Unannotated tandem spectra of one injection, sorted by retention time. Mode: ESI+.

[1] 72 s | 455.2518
strong (>30%): 59.0629 455.2513
medium (5-30%): 119.0852
weak (<5%): 133.0643 313.2386 314.2461 395.1546 453.7141

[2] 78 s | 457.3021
strong (>30%): 457.3002
medium (5-30%): 59.0628 119.0880 161.1310 337.2017 399.2481
weak (<5%): 71.0616 88.1146 120.0878 133.0635 133.1012 135.0802 156.1358 157.0928 157.1419 159.1131 159.1188 177.1276 240.1525 240.2294 259.0890 281.1375 323.1833 397.1748 398.2450 399.3584 439.1360 439.2549 440.2229 440.2591 440.3548

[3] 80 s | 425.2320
strong (>30%): 133.0638 291.1571 425.2342
medium (5-30%): 85.0298 86.0324 99.0449 119.0877 135.0798 141.0897 144.1037 177.1290 187.1068 233.1186 249.1139 408.3448
weak (<5%): 337.1723 365.1708 366.2897

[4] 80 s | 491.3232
strong (>30%): 431.1732 491.3199
medium (5-30%): 184.0710 223.0537 319.0499 375.1124
weak (<5%): 166.0652 213.1550 215.1458 271.2035 279.1083 279.1187 335.1751 432.1784

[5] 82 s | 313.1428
strong (>30%): 91.0552 149.0237 313.1469
medium (5-30%): 205.0879 253.1957
weak (<5%): 65.0407 295.2248 296.2295

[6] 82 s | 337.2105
strong (>30%): 59.0628 337.2103
medium (5-30%): 187.1150 279.0945

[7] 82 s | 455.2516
strong (>30%): 455.2513
medium (5-30%): 59.0634 119.0855 133.0848 228.2402 283.1771 284.1774 438.3482
weak (<5%): 58.8970 89.0615 133.0673 177.1105 244.2404 279.1309 419.3509 437.1968 437.3415 437.3636 438.3796

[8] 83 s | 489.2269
strong (>30%): 489.2267
medium (5-30%): 59.0624 416.2069 472.2807
weak (<5%): 74.0958 105.0716 119.0494 119.0859 120.0886 121.0660 134.0692 136.0816 249.1148 250.1193 281.1452 383.1433 387.0703 415.2235 416.2236 431.1837 471.2811

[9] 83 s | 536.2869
strong (>30%): 88.1128 536.2903
medium (5-30%): 258.2799 449.1898 495.1181 519.2288
weak (<5%): 117.0107 243.0184 281.0636 367.2903 415.0409 449.1736 454.1415 477.2210 519.1893 519.2110

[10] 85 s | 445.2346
strong (>30%): 445.2329
medium (5-30%): 59.0635
weak (<5%): 119.0878 151.0948 267.1701 301.1456 325.1183 327.1830 348.3040 348.3264 365.3558 385.1295 428.2278

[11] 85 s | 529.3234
strong (>30%): 529.3218
medium (5-30%): 388.2954 469.1439
weak (<5%): 59.0615 120.0895 133.0807 301.1376 387.2887 388.2455 409.1763 416.2232 425.2049 469.1749 469.2543 473.1432 476.2883

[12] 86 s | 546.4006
strong (>30%): 184.0732 529.3722
medium (5-30%): 133.0860 177.1127 247.2044 291.2311 335.2562 403.2329 529.2698
weak (<5%): 121.0648 165.0898 209.1121 485.1935 528.3362

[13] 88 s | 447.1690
strong (>30%): 267.1646 447.1684
medium (5-30%): 259.0126 327.1840 391.1120
weak (<5%): 147.1178 177.0290 223.0506 268.1658 271.2039 279.1103 297.1231 335.0419 335.1744 387.2340 387.2686

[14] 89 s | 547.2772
strong (>30%): 547.2774
medium (5-30%): 59.0636 119.0845 184.0728 529.3743 530.3796
weak (<5%): 133.0696 165.0929 185.0754 209.1214 247.2027 248.2132 291.2392 292.2315 383.1335 383.1478 404.2318 413.1851 413.2030 529.2642

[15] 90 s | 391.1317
strong (>30%): 149.0230 391.1309
medium (5-30%): 167.0332 271.1490 279.1578
weak (<5%): 71.0863 251.0475

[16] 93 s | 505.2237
strong (>30%): 505.2225
medium (5-30%): 59.0627 364.2858
weak (<5%): 335.1309 362.1857 363.2848 363.2973 364.3105 385.1394 389.1161 445.1838

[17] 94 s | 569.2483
strong (>30%): 569.2520
medium (5-30%): 496.3257
weak (<5%): 59.0606 291.1905 371.2273 371.2535 457.1544 465.1279 465.1538 496.3633 509.1518

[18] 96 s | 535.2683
strong (>30%): 535.2734
medium (5-30%): 59.0630 476.2225
weak (<5%): 104.1060 363.1687 453.1605 453.1932 475.2168 475.2354 475.3103 518.3498

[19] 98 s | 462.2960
strong (>30%): 445.1910 462.2961
medium (5-30%): 290.2811 308.2936 389.1292 444.2888
weak (<5%): 223.0531 271.2083 279.1173 333.0698 335.1750 388.2575 417.2097 429.0834

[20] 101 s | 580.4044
strong (>30%): 301.1418 522.3537 531.2758
medium (5-30%): 119.0857 149.0956 184.0719 302.1448 497.0870 504.3458 539.1385 550.1584

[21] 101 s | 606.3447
strong (>30%): 606.3521
medium (5-30%): 147.0477 191.0723 409.2249
weak (<5%): 103.0247 130.0952 145.0661 145.0785 189.0967 221.0872 233.1203 235.0916 235.1026 265.1148 279.1278 321.1847 351.1537 524.2864 545.2596 546.3643 571.3088

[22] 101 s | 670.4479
strong (>30%): 496.3395 670.4517
medium (5-30%): 184.0741 459.2693 653.3016 653.3704 653.3967

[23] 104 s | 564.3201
strong (>30%): 564.3192
medium (5-30%): 88.1131 413.1914 547.2686
weak (<5%): 119.0883 133.0612 183.0414 191.0788 228.9989 279.1186 367.1941 435.1757 477.2119 529.2808 562.5523

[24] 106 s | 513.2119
strong (>30%): 457.1518 513.2143
medium (5-30%): 250.9835 496.3953
weak (<5%): 327.2028

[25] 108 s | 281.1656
strong (>30%): 149.0230 150.0262 151.0278
medium (5-30%): 206.0863 207.0913
weak (<5%): 122.0293 123.0325 239.1411

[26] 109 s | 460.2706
strong (>30%): 415.2107 460.2730
medium (5-30%): 119.0844 135.0813 281.1916
weak (<5%): 133.0659 281.1304 281.1438 340.2133 425.3098 425.3315 443.1953

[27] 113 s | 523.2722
strong (>30%): 523.2684
medium (5-30%): 59.0630 184.0733 185.0765 505.3472
weak (<5%): 104.1078 340.2955 504.3439 521.6957

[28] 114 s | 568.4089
strong (>30%): 510.3550
medium (5-30%): 184.0733 492.3459 568.4053

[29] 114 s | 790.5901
strong (>30%): 790.5824
medium (5-30%): 282.2784 300.2901 435.1674 605.5469
weak (<5%): 133.0855 177.1098 183.0419 221.1364 229.0034 309.1916 457.1488 491.2293 513.2094 591.3592 773.5366 773.5667 773.5963

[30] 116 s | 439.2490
strong (>30%): 319.1943 439.2470
medium (5-30%): 135.0803 207.0989 263.1284 267.2873 285.2993 379.2146 421.2909
weak (<5%): 95.0515 107.0852 119.0845 129.0601 133.0662 149.0964 159.1185 161.1335 177.1277 199.1113 266.2776 284.2904 305.1692 320.1950 365.2625 379.2441 422.3581

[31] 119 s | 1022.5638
strong (>30%): 492.3413 532.3353
medium (5-30%): 1022.5494
weak (<5%): 473.2693

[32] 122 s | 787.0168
strong (>30%): 532.3360
medium (5-30%): 473.2629 510.3558 533.3389 787.0099
weak (<5%): 511.3605

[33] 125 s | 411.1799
strong (>30%): 133.0655 411.1788
medium (5-30%): 59.0643 296.1857
weak (<5%): 105.0713 127.0336 177.1175 277.0927 277.1138 296.2129 304.6912 304.7069 327.0783 393.3359 393.3709

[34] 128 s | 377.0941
strong (>30%): 321.0296 377.0910
medium (5-30%): 147.0211 195.1221 256.9649
weak (<5%): 89.0611 129.0114 133.0871 165.0333 175.0164 205.0338 217.0514 241.0583 254.9848 261.0438 285.2164

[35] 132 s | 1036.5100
strong (>30%): 531.2735 548.2995 1036.5049
medium (5-30%): 397.2037

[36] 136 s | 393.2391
strong (>30%): 393.2411
medium (5-30%): 310.1752 311.1739 333.1654 376.2548
weak (<5%): 59.0622 59.0690 96.9215 109.1020 149.0190 150.0266 151.1536 156.0708 168.0389 209.1656 311.2064 311.2446 311.2649 351.2083 352.2079 358.2461 375.2768 376.2207

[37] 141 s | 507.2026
strong (>30%): 490.2203 507.2076
medium (5-30%): 147.0201 322.0337 377.0960 378.0884 378.1061 433.1577 434.1533 434.1666 447.2258
weak (<5%): 377.0723 378.0781

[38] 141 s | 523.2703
strong (>30%): 523.2756
medium (5-30%): 59.0631
weak (<5%): 184.0684 331.1446

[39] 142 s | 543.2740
strong (>30%): 543.2788
medium (5-30%): 59.0628 328.2075 329.2099 330.2167 483.1926 526.4286
weak (<5%): 89.0613 119.0879 129.1062 133.0870 134.0907 177.1138 178.1149 179.1180 179.1378 180.1253 223.1402 248.1487 301.1495 327.2031 327.2254 330.2054 341.3014 473.1259 483.2307 483.2919 485.2433 487.2089 499.1844 506.3395 506.3665

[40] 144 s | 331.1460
strong (>30%): 220.1259 235.1490 331.1461
medium (5-30%): 205.0992 223.1461 225.0680 236.1198 237.1665 251.1458
weak (<5%): 150.0266 314.1485

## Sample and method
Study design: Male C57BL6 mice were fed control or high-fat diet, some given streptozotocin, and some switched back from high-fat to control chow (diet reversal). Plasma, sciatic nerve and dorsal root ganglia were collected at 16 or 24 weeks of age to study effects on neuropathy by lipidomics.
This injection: run type: pooled QC
Project: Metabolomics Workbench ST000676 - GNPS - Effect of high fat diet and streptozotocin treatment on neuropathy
